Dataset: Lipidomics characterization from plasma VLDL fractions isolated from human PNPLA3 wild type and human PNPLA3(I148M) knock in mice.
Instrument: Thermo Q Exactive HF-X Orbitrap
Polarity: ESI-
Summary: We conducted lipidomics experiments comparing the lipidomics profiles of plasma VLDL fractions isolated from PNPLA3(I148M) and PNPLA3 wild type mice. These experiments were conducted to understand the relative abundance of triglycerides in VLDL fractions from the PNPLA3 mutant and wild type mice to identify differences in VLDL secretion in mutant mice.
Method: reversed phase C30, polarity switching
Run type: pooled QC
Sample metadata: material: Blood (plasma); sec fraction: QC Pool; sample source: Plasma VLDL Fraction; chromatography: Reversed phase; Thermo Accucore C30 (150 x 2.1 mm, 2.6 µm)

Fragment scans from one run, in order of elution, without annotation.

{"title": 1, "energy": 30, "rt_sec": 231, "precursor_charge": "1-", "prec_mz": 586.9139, "peaks": {"61.1226": 11, "61.3434": 10, "80.1492": 11, "90.0761": 12, "99.5369": 11, "210.4012": 100, "210.4143": 63, "213.2763": 12, "302.6011": 44, "410.4464": 13, "534.6672": 12}}

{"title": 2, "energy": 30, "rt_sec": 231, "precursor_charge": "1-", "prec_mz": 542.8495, "peaks": {"50.1658": 21, "57.7875": 20, "81.6184": 21, "83.5322": 19, "84.8387": 19, "98.3031": 18, "118.7133": 20, "206.3654": 19, "214.4697": 100, "419.6414": 20, "419.8661": 18}}

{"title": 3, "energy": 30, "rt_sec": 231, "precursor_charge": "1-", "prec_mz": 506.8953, "peaks": {"89.9733": 77, "133.1146": 77, "448.0225": 86, "494.4518": 100}}

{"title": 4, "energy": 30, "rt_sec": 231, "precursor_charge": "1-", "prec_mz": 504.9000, "peaks": {"80.9397": 100, "281.8657": 92, "334.3527": 87, "430.0725": 98, "453.4226": 96}}

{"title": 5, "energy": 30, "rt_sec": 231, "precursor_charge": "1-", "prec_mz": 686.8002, "peaks": {"100.9328": 10, "112.0828": 6, "115.9198": 15, "158.9744": 9, "200.1702": 6, "203.1787": 6, "210.2167": 100, "310.2140": 6, "442.9007": 6, "504.5668": 7, "550.8835": 6}}

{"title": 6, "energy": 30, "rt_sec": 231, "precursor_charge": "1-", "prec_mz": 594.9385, "peaks": {"63.9006": 85, "75.0993": 90, "119.8421": 94, "129.0367": 91, "136.9306": 84, "144.0004": 89, "147.0449": 88, "158.0472": 100, "174.9358": 96, "194.1576": 99, "210.2031": 93, "219.1322": 94, "392.8761": 92}}

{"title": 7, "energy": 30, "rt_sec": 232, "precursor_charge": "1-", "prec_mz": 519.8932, "peaks": {"57.0256": 19, "60.9271": 18, "61.9873": 100, "70.0057": 22, "73.9620": 19, "78.0857": 20, "164.8021": 21, "269.1818": 21, "285.3424": 21}}

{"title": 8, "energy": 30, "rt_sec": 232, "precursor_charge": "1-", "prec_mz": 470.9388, "peaks": {"82.8784": 7, "101.1038": 9, "105.0833": 8, "210.8061": 100, "210.8163": 14, "253.2525": 9, "273.3365": 8, "288.0811": 8, "312.0214": 8, "329.8565": 10}}

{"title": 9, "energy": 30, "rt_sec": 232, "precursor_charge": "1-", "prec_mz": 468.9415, "peaks": {"112.8773": 97, "161.9930": 100, "207.0773": 86, "214.9983": 87}}

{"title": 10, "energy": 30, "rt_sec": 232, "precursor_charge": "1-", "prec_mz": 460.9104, "peaks": {"51.0341": 88, "73.0636": 100, "106.9539": 89, "144.1451": 94, "209.2659": 97, "420.3098": 99}}

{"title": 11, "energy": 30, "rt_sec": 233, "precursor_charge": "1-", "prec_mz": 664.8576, "peaks": {"68.9581": 15, "72.9103": 13, "100.9326": 71, "115.9195": 55, "158.9745": 15, "164.8805": 13, "194.1625": 12, "212.0481": 100, "229.0280": 14, "454.1010": 14, "471.4498": 12}}

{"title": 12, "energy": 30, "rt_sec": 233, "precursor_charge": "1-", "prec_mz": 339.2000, "peaks": {"74.0170": 4, "81.1083": 5, "90.9787": 4, "149.8567": 4, "166.1040": 4, "182.9179": 5, "258.0148": 4, "317.7427": 4, "339.2001": 100}}

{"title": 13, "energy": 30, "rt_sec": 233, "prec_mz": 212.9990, "peaks": {"63.9235": 5, "68.9946": 5, "90.9567": 4, "112.9845": 31, "118.9231": 14, "128.0092": 100, "164.1036": 4, "166.9928": 7, "168.9886": 35, "176.9489": 7, "180.9064": 6}}

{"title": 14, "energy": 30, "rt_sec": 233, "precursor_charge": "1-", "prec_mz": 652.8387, "peaks": {"56.0374": 16, "67.8943": 21, "100.9325": 52, "115.9197": 100, "158.9745": 64, "161.9968": 18, "211.0140": 18, "212.1960": 18, "224.0077": 18, "270.1685": 18, "296.9948": 16, "424.7923": 18, "451.6886": 19}}

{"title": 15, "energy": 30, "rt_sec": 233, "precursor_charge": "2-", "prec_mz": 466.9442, "peaks": {"66.8665": 24, "73.7763": 28, "76.7818": 29, "79.3908": 26, "82.3132": 31, "90.1292": 28, "106.7505": 23, "129.6286": 27, "131.5710": 28, "147.7545": 30, "153.3050": 26, "190.9990": 26, "214.4649": 100, "214.4782": 42, "265.3916": 31, "284.8779": 30, "302.5968": 40, "339.2205": 29, "505.2112": 31}}

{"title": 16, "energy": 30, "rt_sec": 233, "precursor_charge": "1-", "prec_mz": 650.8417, "peaks": {"100.9324": 73, "115.9195": 100, "118.1301": 28, "158.9747": 96, "308.9530": 29, "430.2444": 33, "440.2852": 28}}

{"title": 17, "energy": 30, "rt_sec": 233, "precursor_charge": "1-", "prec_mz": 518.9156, "peaks": {"50.9370": 8, "210.1853": 34, "210.1926": 36, "210.2050": 100, "210.2167": 19, "362.7773": 9, "397.2978": 10}}

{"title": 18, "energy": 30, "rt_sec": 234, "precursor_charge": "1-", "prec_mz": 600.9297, "peaks": {"53.9321": 83, "60.0134": 79, "74.0385": 72, "75.9392": 75, "88.9206": 73, "100.9324": 100, "103.0503": 81, "115.9198": 88, "262.7315": 86, "435.3973": 86, "468.3006": 85}}

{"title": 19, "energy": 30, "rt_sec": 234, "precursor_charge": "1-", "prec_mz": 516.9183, "peaks": {"70.8980": 71, "87.9338": 76, "105.9714": 81, "126.1314": 86, "186.8359": 86, "226.8132": 86, "252.1357": 77, "254.7568": 89, "299.8588": 78, "336.1718": 74, "339.3711": 78, "343.9167": 79, "367.3510": 89, "371.7193": 72, "385.3013": 100, "434.9130": 75, "453.4206": 90}}

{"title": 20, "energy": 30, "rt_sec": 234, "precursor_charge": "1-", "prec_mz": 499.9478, "peaks": {"61.9874": 24, "210.1620": 100, "292.7011": 6, "339.1590": 7, "342.8056": 7, "469.4174": 7}}

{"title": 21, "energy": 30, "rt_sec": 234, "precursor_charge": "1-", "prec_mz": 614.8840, "peaks": {"50.8617": 15, "52.1590": 20, "55.5079": 21, "57.7938": 15, "62.5449": 15, "73.8978": 16, "83.3852": 17, "85.3724": 15, "107.8008": 15, "126.7181": 16, "136.5496": 17, "139.8341": 17, "183.4631": 16, "211.3858": 100, "211.3987": 57, "211.4040": 45, "261.5626": 17, "302.5980": 54}}

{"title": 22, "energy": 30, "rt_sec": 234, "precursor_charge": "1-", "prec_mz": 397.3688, "peaks": {"50.7332": 21, "53.4430": 20, "57.3356": 20, "59.0127": 47, "66.6787": 19, "69.3974": 18, "92.5723": 21, "127.5585": 23, "198.5803": 19, "214.4608": 31, "214.4713": 100, "214.4894": 22, "237.3986": 26, "302.5969": 43, "367.6706": 23}}

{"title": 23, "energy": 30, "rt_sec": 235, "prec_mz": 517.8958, "peaks": {"55.1108": 25, "60.0277": 24, "61.6733": 21, "61.9873": 81, "70.2409": 21, "79.2589": 25, "88.3523": 23, "93.2263": 25, "156.5923": 24, "161.6468": 22, "211.3708": 21, "218.4930": 22, "302.5962": 100, "311.5782": 30, "384.9506": 25}}

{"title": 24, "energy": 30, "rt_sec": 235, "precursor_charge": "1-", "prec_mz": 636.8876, "peaks": {"61.0840": 39, "64.9332": 35, "92.9456": 34, "96.8588": 35, "108.1047": 39, "110.8609": 33, "115.9197": 100, "162.0229": 39, "270.8310": 47, "285.3424": 40, "435.2229": 45, "525.8577": 39, "598.0231": 42}}

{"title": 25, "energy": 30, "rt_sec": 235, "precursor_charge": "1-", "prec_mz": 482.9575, "peaks": {"56.0033": 70, "65.9598": 73, "90.0588": 71, "143.8247": 91, "187.8779": 70, "280.3126": 80, "435.3043": 100, "455.0510": 95}}

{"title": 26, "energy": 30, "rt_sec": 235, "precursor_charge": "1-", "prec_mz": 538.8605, "peaks": {"81.9190": 92, "121.0292": 82, "232.2089": 83, "257.2784": 90, "279.7400": 95, "474.6747": 91, "507.0100": 100}}

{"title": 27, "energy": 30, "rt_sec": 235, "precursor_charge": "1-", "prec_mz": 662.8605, "peaks": {"115.9195": 10, "185.1701": 7, "208.2533": 6, "210.1321": 100, "285.9474": 7, "313.1101": 7, "331.3306": 6, "475.5212": 7, "571.7534": 7}}

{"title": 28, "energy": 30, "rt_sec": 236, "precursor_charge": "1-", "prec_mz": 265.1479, "peaks": {"50.9942": 5, "96.9590": 15, "132.9590": 5, "137.0101": 6, "159.1693": 6, "171.1349": 6, "265.1481": 100}}

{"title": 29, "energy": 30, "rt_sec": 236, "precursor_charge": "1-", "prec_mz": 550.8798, "peaks": {"56.0753": 94, "75.9222": 85, "104.1163": 87, "409.4658": 100, "440.9441": 83}}

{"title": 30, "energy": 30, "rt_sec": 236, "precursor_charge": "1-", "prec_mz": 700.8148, "peaks": {"69.9988": 29, "100.9327": 65, "115.9197": 84, "120.9553": 33, "158.9747": 100, "166.9402": 29, "181.0105": 30, "185.8539": 32, "214.1667": 29, "418.2544": 33, "582.0628": 33, "604.0306": 32, "643.6153": 34}}

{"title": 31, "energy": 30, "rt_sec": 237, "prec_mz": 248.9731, "peaks": {"210.1540": 1, "248.9731": 100}}

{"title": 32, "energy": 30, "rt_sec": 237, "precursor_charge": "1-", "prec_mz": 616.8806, "peaks": {"51.9091": 7, "89.1051": 7, "100.9324": 11, "115.9195": 20, "130.1055": 7, "158.9745": 22, "210.2316": 100, "210.2444": 32, "234.2272": 8, "258.9091": 8, "367.4438": 9, "442.7841": 8, "516.5031": 8}}

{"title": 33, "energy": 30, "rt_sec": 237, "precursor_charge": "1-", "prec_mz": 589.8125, "peaks": {"61.9872": 72, "120.9806": 62, "142.0156": 66, "144.9175": 63, "162.1147": 68, "199.0378": 61, "210.2337": 100, "313.1980": 74, "515.8355": 75}}

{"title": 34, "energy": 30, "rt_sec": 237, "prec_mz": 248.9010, "peaks": {"210.8824": 100}}

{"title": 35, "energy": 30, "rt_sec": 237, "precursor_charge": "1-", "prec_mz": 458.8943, "peaks": {"53.0608": 70, "115.0820": 100, "126.8424": 78, "211.9200": 72, "235.7959": 73, "253.7177": 79, "262.0096": 79, "262.0491": 73}}

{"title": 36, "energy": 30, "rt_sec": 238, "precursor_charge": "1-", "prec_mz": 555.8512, "peaks": {"61.9872": 100, "72.0492": 17, "87.1039": 17, "105.0913": 18, "112.0675": 18, "163.0007": 21, "258.1935": 18, "280.0236": 20, "300.3165": 20}}

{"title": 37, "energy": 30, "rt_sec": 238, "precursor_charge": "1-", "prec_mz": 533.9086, "peaks": {"51.0623": 13, "59.0250": 13, "61.9872": 100, "77.0965": 13, "83.9177": 14, "218.9236": 14, "290.2591": 15}}

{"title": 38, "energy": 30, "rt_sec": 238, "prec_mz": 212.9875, "peaks": {"52.0657": 4, "58.9267": 4, "61.0079": 4, "68.9946": 5, "112.9845": 25, "118.9231": 8, "128.0092": 100, "153.9845": 4, "166.9927": 8, "168.9888": 33, "174.9532": 4, "180.9069": 8}}

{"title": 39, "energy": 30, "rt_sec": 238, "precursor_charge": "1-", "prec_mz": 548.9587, "peaks": {"59.9690": 75, "132.1704": 100, "144.9255": 87, "158.8616": 77, "176.0581": 79, "236.9825": 96, "252.8437": 81, "283.2275": 81, "360.6805": 91, "410.4400": 90, "469.9927": 89}}

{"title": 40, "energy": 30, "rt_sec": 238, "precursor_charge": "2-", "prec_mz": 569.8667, "peaks": {"84.7463": 3, "116.8127": 3, "126.4735": 3, "144.6461": 3, "149.7670": 3, "152.7554": 3, "167.0860": 3, "181.5691": 3, "210.2957": 45, "224.0693": 11, "225.0720": 3, "283.2644": 50, "284.2677": 100, "285.2710": 11, "302.5952": 11, "386.6705": 3, "445.4855": 3, "488.0706": 3, "509.3433": 42, "510.3476": 10, "746.7885": 3, "757.5754": 4}}

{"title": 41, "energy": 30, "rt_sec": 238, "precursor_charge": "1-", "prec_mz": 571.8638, "peaks": {"61.9873": 100, "99.1211": 24, "162.1309": 25, "162.1431": 32, "167.0268": 29, "207.7703": 24, "468.8400": 29}}

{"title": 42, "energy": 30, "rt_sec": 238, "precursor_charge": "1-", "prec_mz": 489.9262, "peaks": {"61.9872": 21, "62.7832": 6, "94.4849": 6, "109.6133": 6, "138.0475": 6, "210.2021": 100, "302.6055": 23}}

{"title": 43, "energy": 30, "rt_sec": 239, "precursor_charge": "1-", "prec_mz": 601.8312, "peaks": {"51.9087": 81, "61.9873": 100, "70.0229": 81, "77.0022": 73, "79.9709": 72, "85.0334": 91, "139.0668": 83, "196.1545": 80, "232.1966": 94, "263.1847": 77, "264.0213": 83, "275.3250": 83, "383.3067": 91}}

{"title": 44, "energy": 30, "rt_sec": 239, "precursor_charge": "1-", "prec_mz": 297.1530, "peaks": {"87.0534": 2, "91.9648": 3, "176.1244": 3, "202.8046": 3, "212.1635": 3, "287.0942": 3, "297.1529": 100}}

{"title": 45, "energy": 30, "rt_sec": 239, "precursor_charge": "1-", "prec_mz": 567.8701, "peaks": {"61.9873": 3, "224.0689": 10, "242.0795": 3, "283.2642": 100, "508.3407": 12}}

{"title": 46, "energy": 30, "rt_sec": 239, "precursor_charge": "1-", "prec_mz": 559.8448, "peaks": {"61.9873": 100, "95.0042": 67, "105.0840": 69, "162.1342": 82, "206.1315": 77, "264.8939": 72, "298.9218": 68, "341.9160": 86, "420.1765": 69, "423.8964": 71, "433.5017": 88, "459.1810": 70, "474.1906": 87}}

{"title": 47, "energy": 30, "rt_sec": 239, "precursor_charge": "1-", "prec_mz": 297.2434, "peaks": {"58.0599": 14, "59.9877": 13, "87.0486": 15, "141.8824": 15, "297.2435": 100}}

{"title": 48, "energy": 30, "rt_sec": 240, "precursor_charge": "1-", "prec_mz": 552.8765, "peaks": {"54.0551": 14, "61.9873": 14, "62.0000": 15, "83.8957": 16, "95.9337": 14, "114.9225": 14, "179.8553": 14, "212.9913": 17, "213.0004": 100, "405.6520": 15}}

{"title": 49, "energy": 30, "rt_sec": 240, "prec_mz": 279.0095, "peaks": {"51.0218": 6, "58.0372": 6, "62.0924": 6, "62.9743": 6, "68.9948": 6, "99.1027": 6, "128.0092": 100, "131.1392": 6, "147.9275": 6, "231.1907": 8, "232.9247": 12, "277.0880": 6}}

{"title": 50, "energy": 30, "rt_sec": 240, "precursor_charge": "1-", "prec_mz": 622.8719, "peaks": {"59.9540": 26, "64.0266": 22, "69.9580": 25, "92.9697": 24, "134.8286": 23, "140.8451": 29, "210.1156": 38, "210.1333": 100, "210.1585": 35, "257.1491": 30, "385.0305": 25}}

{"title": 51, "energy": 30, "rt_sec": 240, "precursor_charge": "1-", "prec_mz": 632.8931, "peaks": {"100.9324": 8, "115.9196": 7, "162.0832": 6, "210.1315": 100, "255.0337": 7, "333.8998": 6, "338.3486": 6, "397.8675": 6}}

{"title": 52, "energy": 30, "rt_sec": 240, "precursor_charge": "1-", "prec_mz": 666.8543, "peaks": {"93.0631": 13, "96.9907": 15, "100.9325": 65, "111.0359": 14, "115.9198": 100, "125.1317": 15, "158.9747": 58, "310.8798": 17, "398.3885": 17, "434.9564": 17, "465.0434": 16, "598.5047": 16}}

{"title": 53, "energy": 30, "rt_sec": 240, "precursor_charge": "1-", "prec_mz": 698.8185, "peaks": {"100.9327": 100, "103.9205": 51, "115.9195": 83, "129.9419": 57, "188.1942": 66, "225.1148": 65, "277.0339": 54, "418.5078": 52, "476.4691": 62, "548.4176": 70, "601.5891": 58, "664.4251": 70}}

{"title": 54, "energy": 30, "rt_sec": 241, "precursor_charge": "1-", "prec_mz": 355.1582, "peaks": {"54.0383": 27, "56.9590": 30, "99.9245": 33, "115.9198": 47, "116.9275": 82, "144.9503": 32, "162.1999": 31, "355.1586": 100}}

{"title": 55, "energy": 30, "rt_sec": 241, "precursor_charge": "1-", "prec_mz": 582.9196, "peaks": {"55.0830": 7, "61.9975": 7, "100.9325": 9, "115.9196": 16, "162.0822": 7, "210.2393": 100, "210.2517": 26, "261.2766": 8, "301.6829": 9, "388.6903": 10, "403.7736": 8}}

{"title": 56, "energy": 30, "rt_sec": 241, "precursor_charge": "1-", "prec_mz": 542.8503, "peaks": {"114.0303": 84, "148.0839": 75, "200.2185": 87, "230.0630": 100, "295.8087": 74, "311.0238": 88, "359.3255": 81}}

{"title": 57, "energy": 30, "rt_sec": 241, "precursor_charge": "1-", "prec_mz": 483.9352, "peaks": {"58.9900": 63, "61.9874": 100, "219.9673": 55, "227.0412": 65, "319.2511": 67, "350.3531": 57, "350.3805": 58, "390.6565": 57}}

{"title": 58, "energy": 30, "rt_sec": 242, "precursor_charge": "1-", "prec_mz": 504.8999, "peaks": {"66.0804": 8, "74.9491": 9, "75.8871": 7, "89.8910": 7, "90.0300": 8, "91.0748": 7, "97.0228": 8, "105.9224": 8, "148.1477": 8, "210.2123": 26, "210.2248": 100, "313.1222": 9, "377.1914": 8, "382.9022": 8, "427.7527": 8}}

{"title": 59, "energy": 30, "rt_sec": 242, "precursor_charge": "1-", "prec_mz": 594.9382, "peaks": {"56.0432": 79, "61.9775": 95, "112.9504": 84, "189.8858": 77, "259.3125": 87, "271.2627": 100, "381.1218": 95, "507.7419": 99}}

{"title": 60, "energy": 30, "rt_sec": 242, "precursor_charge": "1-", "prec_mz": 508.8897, "peaks": {"64.0742": 5, "67.0705": 4, "184.9545": 5, "216.9135": 5, "221.2058": 5, "224.0690": 13, "283.2646": 100, "284.2676": 84, "310.3657": 5, "418.0903": 5, "420.7005": 5, "487.0146": 5}}

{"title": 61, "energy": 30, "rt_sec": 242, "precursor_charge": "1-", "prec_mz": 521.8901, "peaks": {"61.9873": 100, "68.0635": 15, "152.8337": 14, "240.9881": 14, "293.2639": 16, "347.2054": 17, "387.1411": 14, "448.2381": 17, "490.7898": 15}}

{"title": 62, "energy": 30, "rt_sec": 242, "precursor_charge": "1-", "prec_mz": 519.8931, "peaks": {"54.0104": 13, "61.9872": 100, "67.9867": 13, "68.0070": 12, "81.9968": 15, "135.9252": 12, "141.8420": 14, "165.8994": 12, "170.8791": 15, "260.0114": 12, "265.0222": 15, "512.2411": 15, "514.3787": 14}}

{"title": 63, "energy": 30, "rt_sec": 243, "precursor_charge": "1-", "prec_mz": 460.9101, "peaks": {"162.0844": 100, "218.2469": 73, "222.9627": 74, "243.9905": 75, "404.2638": 99}}
